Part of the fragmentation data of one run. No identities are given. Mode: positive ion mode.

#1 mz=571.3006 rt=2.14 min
strong (>30%): 230.1136 187.1078 215.1386
medium (5-30%): 243.1337 268.0916 286.1034 231.1155 213.0866 244.1303 133.0606 227.1028 258.1073 183.1487 367.1598 329.1821 197.1284 225.1236 240.0978 199.1071 185.0559
weak (<5%): 216.1408 211.1449 188.1100 339.1647 129.1027 102.0568 229.1182 147.0766 569.2873 269.0970 342.2011 385.1703 214.0908 242.0752 324.1902 169.1321

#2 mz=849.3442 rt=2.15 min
strong (>30%): 229.1543 262.1024 475.1662 849.3434 245.0767 588.2492 346.1236 231.0996 358.1597 375.1860 716.3026 242.1488
medium (5-30%): 244.0922 570.2372 560.2557 203.1034 717.3076 457.1556 374.1137 447.1709 589.2526 476.1698 232.1013 230.1575 605.2709 441.1991 486.2172 504.2292 698.2961 263.1021 474.1898 847.2789 328.1138 217.0799 215.1390 225.1227

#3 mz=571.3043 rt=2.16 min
strong (>30%): 230.1136 215.1390 187.1075
medium (5-30%): 243.1329 268.0924 231.1156 213.0869 286.1032 244.1308 329.1816 197.1281 216.1421 258.1085
weak (<5%): 367.1588 240.0980 185.0553 133.0607 225.1228 227.1047 169.1340 199.1078 116.0707 183.1484 188.1107 342.2021 269.0937 232.1187 339.1655 214.0910 211.1430 245.1326 312.1506 217.1420 129.0656 226.1201 102.0542

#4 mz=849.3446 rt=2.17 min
strong (>30%): 229.1535 475.1640 245.0766 849.3449 262.1028 358.1598 588.2488 346.1232
medium (5-30%): 242.1491 716.3070 231.0986 375.1863 203.1028 457.1521 560.2537 230.1582 570.2411 447.1745 698.2949 476.1674 326.1679 847.2885 244.0924 243.1349 187.1076 571.2411 603.2302 474.1885 717.3020 542.2463 440.2492 589.2515 347.1244 246.0815 487.1970 441.1975

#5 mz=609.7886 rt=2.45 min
strong (>30%): 215.1392 244.1653
medium (5-30%): 217.1330 277.0850 216.1421 488.2856 196.0605 167.0815 213.0870 259.0754 338.1330 195.0768
weak (<5%): 129.1019 226.1552 110.0711 227.1117 209.0919 169.1343 185.0930 147.1126 245.1681 245.1287 489.2873 292.1282 181.0966 455.2145 391.2330 241.0811 244.1286 310.1393 218.1365 102.0537 278.0882 229.1177 203.1015 521.2083

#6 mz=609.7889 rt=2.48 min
strong (>30%): 215.1389 244.1654
medium (5-30%): 217.1334 216.1415 277.0841 488.2845 196.0605 229.1173 259.0748 213.0868 129.1022 167.0828 195.0765 244.1276 169.1339 226.1529
weak (<5%): 245.1282 147.1138 338.1334 183.1125 102.0547 245.1681 391.2329 241.0813 185.0934 181.0981 455.2129 110.0716 183.1481 209.0941 489.2877 231.0977 310.1392 292.1309 229.1545 147.0779

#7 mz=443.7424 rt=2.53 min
strong (>30%): 235.1192 217.1183 363.1771 314.1702
medium (5-30%): 110.0714 166.0609 391.1726 236.1213 266.1248 294.1197 207.1243 199.1077 218.1194 364.1793 183.1491 273.1638 322.1764 276.1101 315.1731 195.1130 339.2018 208.1087 129.1016 155.0919
weak (<5%): 248.1153 227.1039 296.1608 201.1221 328.1942 126.0547 292.2024 252.1451 249.0998 181.0977 392.1753 209.0928

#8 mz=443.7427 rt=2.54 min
strong (>30%): 235.1192 217.1185 363.1772 314.1709
medium (5-30%): 110.0715 166.0616 391.1714 266.1243 236.1219 276.1093 207.1235 294.1198 208.1080 218.1209 364.1797 273.1631 339.2008 155.0928 199.1079 183.1490
weak (<5%): 296.1595 315.1736 209.0925 181.0965 195.1123 322.1762 248.1133 392.1740 126.0551 165.0777 162.1025 138.0656 86.0967 252.1454 201.1217 249.0994

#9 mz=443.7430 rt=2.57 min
strong (>30%): 235.1194 217.1185 363.1772
medium (5-30%): 314.1710 166.0614 110.0720 266.1253 236.1219 207.1239 391.1710 276.1091 294.1188 155.0924 364.1789 273.1624 208.1086 199.1075 162.1016 339.2014 218.1212 183.1482 195.1118 181.0976
weak (<5%): 209.0917 322.1763 315.1740 86.0974 126.0550 296.1590 201.1223 249.0990 252.1443 226.1173 227.1028 138.0667 248.1145

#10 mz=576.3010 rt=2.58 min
strong (>30%): 217.1189 314.1710
medium (5-30%): 235.1189 363.1774 266.1243 110.0715 155.0929 315.1707 218.1207 500.2350 209.0928 259.1341 226.1190 249.0983 573.3138 469.2012 419.7205 183.1497 199.1070 354.1742 337.1495 129.1017 195.1130
weak (<5%): 101.0712 405.7217 166.0606 215.1392 545.3174 244.1305 267.1273 243.1427 236.1230 207.1239 364.1781 245.1285 420.2194

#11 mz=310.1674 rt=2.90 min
strong (>30%): 244.1657 217.1337 147.1132 120.0810 130.0864
medium (5-30%): 104.0534 129.1028 84.0815 226.1553 300.1695 245.1688 245.1295 181.0965 227.1348 209.1288 218.1352 125.0721 121.0844 153.1023
weak (<5%): 148.1143 301.1731 101.1080 103.0555 116.0704 126.0547 131.0897 203.1193 255.1122 151.0860 154.0992 193.1049 115.0859 182.0980 135.0906 148.0779 85.0856

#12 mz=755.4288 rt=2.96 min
strong (>30%): 541.2975 244.1285 215.1378 755.4272 211.1431 314.1697 415.2184 302.1349 230.1134 440.2487 183.1494 129.1034 229.1541 217.1193 542.2950 86.0965 357.1763
medium (5-30%): 245.1276 227.1040 342.2375 480.2802 229.1198 284.1222 110.0712 752.4149 324.1539 212.1037 199.1089 456.2460 523.2875 315.1707 312.1895 360.1894 169.1334 226.1174 331.1602

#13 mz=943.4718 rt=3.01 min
strong (>30%): 730.3613 397.2073 943.4706 284.1243 731.3643
medium (5-30%): 496.2758 709.3865 610.3184 369.2132 625.3170 497.2774 838.4300 732.3664 398.2102 502.2638 497.2336 186.1231 468.2814 214.1186 285.1277 155.0810
weak (<5%): 710.3904 626.3220 256.1276 712.3496 611.3197 230.1140 399.2159 370.2152 839.4268 597.3256 643.3243 582.3229 498.2401 301.1494 314.1682

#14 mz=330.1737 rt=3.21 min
strong (>30%): 217.1334 245.1143 120.0814 143.1179 141.1022 171.1132
medium (5-30%): 169.0963 130.0498 148.0607 268.1651 246.1163 227.1039 218.1353 121.0838 169.1341 174.1276 84.0447 116.0704 316.1635 172.1144 110.0702 225.0986 154.0871 146.0956 103.0544 288.1712 197.1276 144.1206 270.1589
weak (<5%): 200.1384 273.1581 199.1142 228.1026 102.0551 298.1528 183.1502

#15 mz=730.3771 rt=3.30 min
strong (>30%): 514.2872 284.1244 316.1500 397.2079
medium (5-30%): 245.1239 217.1333 515.2905 369.2124 560.2703 486.2689 730.3745 155.0820 285.1268 227.1030 229.1553 358.2113 341.1812 317.1537 398.2111 440.2484 199.1085 212.1026 256.1285 243.1335 244.1307 215.1378 370.2161 246.1312 516.2926 231.1705 561.2747 186.1234 268.1655 487.2727 728.3875
weak (<5%): 183.1488

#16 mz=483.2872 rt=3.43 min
strong (>30%): 215.1395 183.1494
medium (5-30%): 211.1445 308.1970 391.2342 216.1422 195.1131 409.2440 294.1805 230.1134 312.1912 86.0975 126.0553 169.1346 98.0613 426.2688 365.2167
weak (<5%): 212.1008 167.0818 212.1459 184.1530 167.1180 155.0818 316.1877 171.1123 126.0915 213.0865 421.2816 410.2461 268.1662 197.1273 440.2501 284.1236 309.1981 422.2407 101.0707

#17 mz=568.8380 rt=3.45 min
strong (>30%): 230.1142 226.1189
medium (5-30%): 468.2451 213.0868 339.2024 231.1163 198.1242 129.1024 133.0611 469.2488
weak (<5%): 243.1362 115.0873 183.1495 440.2502 340.2047 227.1210 86.0966 553.3350 197.1286 215.1394 356.2190 186.1237 284.1240 214.0898 169.1333 229.1552 451.2198 371.1900 101.0720 228.1704 329.1798 211.1434 470.2509 325.1867 242.1496 200.1758

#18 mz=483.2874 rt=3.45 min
strong (>30%): 215.1395 183.1497
medium (5-30%): 211.1443 308.1969 409.2432 216.1424 391.2341 294.1813 230.1137 195.1128 312.1926 98.0606 86.0975 212.1028 365.2194
weak (<5%): 426.2713 169.1333 126.0553 184.1529 309.1982 421.2805 167.1195 212.1462 126.0915 440.2503 410.2479 313.1505 392.2376 181.0969 316.1857 185.0936 329.2169 393.2848 199.1077 155.0814 268.1646

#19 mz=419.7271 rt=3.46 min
strong (>30%): 155.0823 230.1140 183.1496 217.1337 337.2231 245.1284
medium (5-30%): 213.0871 252.1342 240.1713 399.2021 127.0870 120.0810 365.2181 133.0606 302.1492 218.1367 156.0849 338.2256 138.1283 184.1520 371.2070 231.1166
weak (<5%): 224.1391 285.1952 246.1314 253.1367 257.1286 172.1127 342.1790 284.1392 400.2047 188.1435 211.1429 214.0899 195.1123 349.1856

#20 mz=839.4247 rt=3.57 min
strong (>30%): 594.3244 365.2184 337.2233 595.3224 230.1138
medium (5-30%): 609.3386 252.1344 366.2203 183.1497 245.1286 284.1241 338.2262 155.0818 610.3416 577.2976 217.1332 581.3445 596.3229 397.2072 399.2021 643.3298 821.4168 440.2489 231.1013 240.1696
weak (<5%): 211.1434 497.2712 741.3918 512.2855 578.3000 742.3923 462.2715 514.2872 369.2129 582.3455 496.2679

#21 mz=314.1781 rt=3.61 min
strong (>30%): 217.1334 245.1285
medium (5-30%): 120.0807 155.0812 218.1372 246.1325 302.1501 127.0861
weak (<5%): 229.1540 121.0847 158.0981 165.0756 233.0926 303.1505 252.1342 86.0962 284.1377 132.0818 137.0705 257.1365 103.0541 219.1371 173.0904 278.1578 183.1490 228.1004 201.1391 148.0772 194.1184 253.1385 130.0644 167.1174 211.1444 238.1048 166.0988 126.0561

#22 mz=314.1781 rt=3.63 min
strong (>30%): 217.1337 245.1288
medium (5-30%): 120.0807 155.0813 218.1369 127.0854 302.1485 229.1541
weak (<5%): 246.1315 148.0752 110.0712 103.0535 201.1391 137.0732 158.0986 274.1566 252.1324 233.1385 284.1393 165.0709 285.1419 219.1387 233.0905 303.1500 195.1119 86.0972 121.0838 194.1161 96.0812 130.0637 294.1221 172.1110 297.1073 224.1412 120.0565 183.1483

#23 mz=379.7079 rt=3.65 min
strong (>30%): 217.1337 245.1280 199.1077
medium (5-30%): 227.1026 120.0813 143.1181 229.1179 171.1127 183.1129 268.1650 169.0972 118.0864 344.1830 169.1332 141.1024 218.1363 326.1706 197.1281
weak (<5%): 102.0554 246.1307 288.1711 316.1647 194.1229 84.0448 298.1533 374.1697 228.1048 174.1278 247.1277 200.1095 245.1639 273.1592 269.1687 342.1811 172.1133 211.1089

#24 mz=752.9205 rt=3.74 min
strong (>30%): 215.1390 340.1607
medium (5-30%): 226.1187 653.3613 638.3465 453.2443 229.1544 244.1288 316.1860 425.2488 216.1408 326.2068 537.3013 230.1129 654.3612 308.1964 635.3484 620.3371 183.1485 211.1442 409.2429 357.1872 522.2677 173.1280 341.1666 636.3402 391.2322 169.1338 639.3528 454.2453 212.1022 540.2765 331.1610
weak (<5%): 198.1243 625.3639 408.2238

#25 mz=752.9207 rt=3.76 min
strong (>30%): 215.1390 244.1287 340.1606
medium (5-30%): 226.1186 653.3604 453.2446 638.3482 229.1546 316.1862 440.2487 230.1128 425.2497 410.2290 326.2060 654.3605 183.1496 216.1426 454.2436 313.1750 635.3503 308.1961 537.3024 173.1273 636.3392 620.3386 169.1334 522.2662 245.1298 540.2762 409.2413 147.0753 341.1639 639.3513 211.1451 199.1089 212.1034

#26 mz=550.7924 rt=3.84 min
strong (>30%): 230.1141 337.2233
medium (5-30%): 183.1492 155.0820 136.0762 217.1337 365.2177 235.1438 213.0870 245.1285 252.1338 231.1157 399.2029 263.1387 240.1706 338.2258 133.0608
weak (<5%): 366.2207 156.0841 120.0806 218.1371 253.1378 211.1447 127.0872 246.1312 184.1523 484.2899 236.1473 137.0789 400.2039 360.1917 261.1238 371.2069 512.2888 342.1799 214.0911

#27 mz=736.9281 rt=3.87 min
strong (>30%): 213.1233
medium (5-30%): 257.1279 201.1380 621.3363 214.1255 229.1341 411.2018 593.3409 200.1386 116.0706 349.2235 183.1488 211.1443 132.0802
weak (<5%): 638.3505 622.3412 326.2058 308.1948 258.1314 409.2429 230.1139 377.2160 202.1405 639.3484 264.1340 197.1276 594.3425 312.1898 524.2833 244.1275 215.1354 620.3376 228.1328 537.2994 167.0808 250.1546

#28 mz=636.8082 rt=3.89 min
strong (>30%): 229.1548
medium (5-30%): 213.1601 211.1453 310.2108 197.1281 169.1342 183.1493 230.1562 534.2184 212.1027 185.1642 167.0809 215.1388 427.2540 244.1289 326.2056 227.1022 217.1321 159.0773 230.1135 423.2944 116.0712 425.2756
weak (<5%): 440.2497 185.0919 199.1077 312.1917 120.0811 309.1465 326.1720 245.1204 535.2196 314.1500 257.1282 110.0719 350.1345

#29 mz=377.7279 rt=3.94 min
strong (>30%): 197.1285 169.1336 296.1954
medium (5-30%): 263.1375 294.1812 198.1315 297.1989 170.1363 367.2683 184.1389 195.1123
weak (<5%): 171.1487 264.1378 167.1181 365.2518 368.2755 199.1417 268.2012 98.0605 110.0735 120.0799 116.0719 124.1111 195.1490 136.0744 126.0526 130.0639 279.1686 129.0996 222.1262 146.0595 196.1155 138.1281 295.1855 183.1492 121.0866

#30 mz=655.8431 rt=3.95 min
strong (>30%): 360.1899 428.2127 263.1389 331.1600 120.0804 526.2668 183.1485 226.1183 395.2281
medium (5-30%): 211.1432 229.1547 296.1594 429.2154 195.1132 361.1947 323.1708 199.1440 314.1350 212.1390 217.1340 332.1632 215.1395 244.1295 217.0824 230.1569 498.2707 104.0517 245.1257 605.3633 216.0982 234.1086 199.1062 126.0547 298.1748 367.2333 295.1749

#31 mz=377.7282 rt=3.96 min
strong (>30%): 197.1278 169.1336 296.1968
medium (5-30%): 263.1393 294.1793 170.1374 198.1304 297.1988 171.1487 367.2694
weak (<5%): 195.1127 365.2541 268.2008 167.1175 184.1383 199.1426 120.0811 229.1546 183.1476 110.0721 264.1391 195.1502 116.0705 164.0823 126.0552 138.1269 360.1906 166.0876 203.0844 295.1801 225.1687 342.2116 102.0536 140.0801 298.2106 152.0822

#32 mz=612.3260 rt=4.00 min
strong (>30%): 244.1284 341.1808 183.1486 395.2267
medium (5-30%): 120.0806 526.2665 147.0758 245.1282 211.1440 296.1594 195.1119 342.1840 367.2328 229.1549 217.1322 298.1750 278.1488 199.1081 287.1518 280.1638 116.0708 527.2692 130.0497 169.1333 605.3644 377.2171 326.2051 215.1391 308.1983 396.2298 126.0563 227.1034 104.0528 110.0716 498.2731 172.1112

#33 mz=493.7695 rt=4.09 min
strong (>30%): 136.0759 116.0709 155.0813 217.1332 183.1488 337.2224 245.1281 399.2008 235.1438
medium (5-30%): 365.2160 252.1325 263.1379 240.1701 120.0801 302.1487 218.1365 127.0867 137.0782 117.0739 338.2250 360.1905 268.1659 224.1402 211.1463 229.1532 480.2758 371.2036 169.1341 233.1281 236.1452 197.1282 246.1314 110.0721 156.0849 213.0818 408.1877

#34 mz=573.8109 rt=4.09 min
strong (>30%): 229.1540 474.7441 171.1494 183.1484 116.0706 475.2430 217.1327 187.1069
medium (5-30%): 426.2156 199.1422 197.0910 120.0794 215.1388 227.1028 199.1076 110.0716 167.1166 360.1892 188.1121 86.0991 195.1126 344.1771 230.1566 342.1830 201.1219 508.2414 572.3106 230.1154 221.1672 426.7182 218.1391 244.1267 455.2549 251.1445 169.1319 127.0890

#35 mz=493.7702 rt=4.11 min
strong (>30%): 136.0759 155.0816 116.0710 217.1328 337.2219 245.1276 183.1493 235.1433 399.2020 252.1341 229.1539
medium (5-30%): 365.2166 240.1698 263.1384 120.0801 338.2268 246.1301 156.0839 127.0867 383.2284 137.0782 233.1292 261.1211 400.2035 302.1508 480.2772 218.1364 254.1511 211.1426 236.1482 360.1906 169.1334 197.1297 226.1559 371.2078 253.1365

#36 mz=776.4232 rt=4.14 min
strong (>30%): 245.1138
medium (5-30%): 583.3216 230.1131 296.1963 725.4163 197.1285 331.1603 246.1163 455.2647 584.3240 342.1806 355.1599 626.3484 726.4191 707.4069 395.2643 397.2420 169.1339 120.0809 427.2693 298.1745 555.3267 496.3124 472.2898
weak (<5%): 608.3375 229.1546 101.0710 486.2696 213.0857 430.2267 217.1331 209.0927 148.0613 358.2141 527.2808 244.1284

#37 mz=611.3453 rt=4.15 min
strong (>30%): 245.1137
medium (5-30%): 197.1286 296.1961 583.3220 342.1810 455.2645 169.1334 246.1167 395.2640 427.2699 492.3169 584.3263 120.0804 195.1127 217.1335 472.2913 355.1605
weak (<5%): 297.2001 209.0926 181.0974 198.1296 555.3270 101.0711 148.0610 343.1831 295.1863 367.2700 201.1235 456.2671 358.2105 473.2946 227.1033 242.1491 396.2654 393.2502 486.2673

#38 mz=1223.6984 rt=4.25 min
strong (>30%): 1223.6971 926.4952 880.5263 583.3215 927.5007 881.5287
medium (5-30%): 752.4694 472.2361 584.3270 342.1793 455.2625 1221.6838 928.4968 344.1794 753.4719 827.4304 639.3828 682.3894 199.1466 326.2078 555.3296 828.4355 1025.5641 882.5262 472.2907 1026.5638 298.2133 296.1972 169.1318 233.1262 683.3931 395.2610 427.2693 454.2272 486.2651 781.4595

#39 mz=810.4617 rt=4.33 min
strong (>30%): 360.1901 263.1385
medium (5-30%): 361.1938 229.1542 264.1434 200.1399 244.1289 638.3496
weak (<5%): 215.1385 459.2574 362.1948 169.1348 391.2317 409.2419 326.2033 197.1269 245.1149 195.1114 583.3163 308.1956 126.0548 620.3386 309.1964 199.1125 296.1953 344.1795 410.2431 460.2594 639.3536 230.1110 167.1166 523.2849 211.1420 440.2486 584.3187 116.0719

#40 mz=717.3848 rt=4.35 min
strong (>30%): 245.1126 409.2069 583.3215 508.2744 169.1335
medium (5-30%): 381.2119 310.1390 455.2640 584.3256 342.1800 480.2798 410.2098 509.2758 197.1280 427.2686 246.1175 292.1282 607.3438 296.1957 472.2906 382.2136 229.1544 217.1324 555.3269 120.0805 355.1602 195.1107 244.1277 486.2690 456.2676 556.3312
weak (<5%): 343.1842 148.0595 209.0932 314.1853 682.3895

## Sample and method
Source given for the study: environmental samples
Instrument: maXis
Preparation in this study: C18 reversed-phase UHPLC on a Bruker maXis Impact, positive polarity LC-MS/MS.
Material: bacterial isolate
Setting: cave
Study: Cave Bacteria Metabolic Profiling
Tags: Cave Bacteria
MassIVE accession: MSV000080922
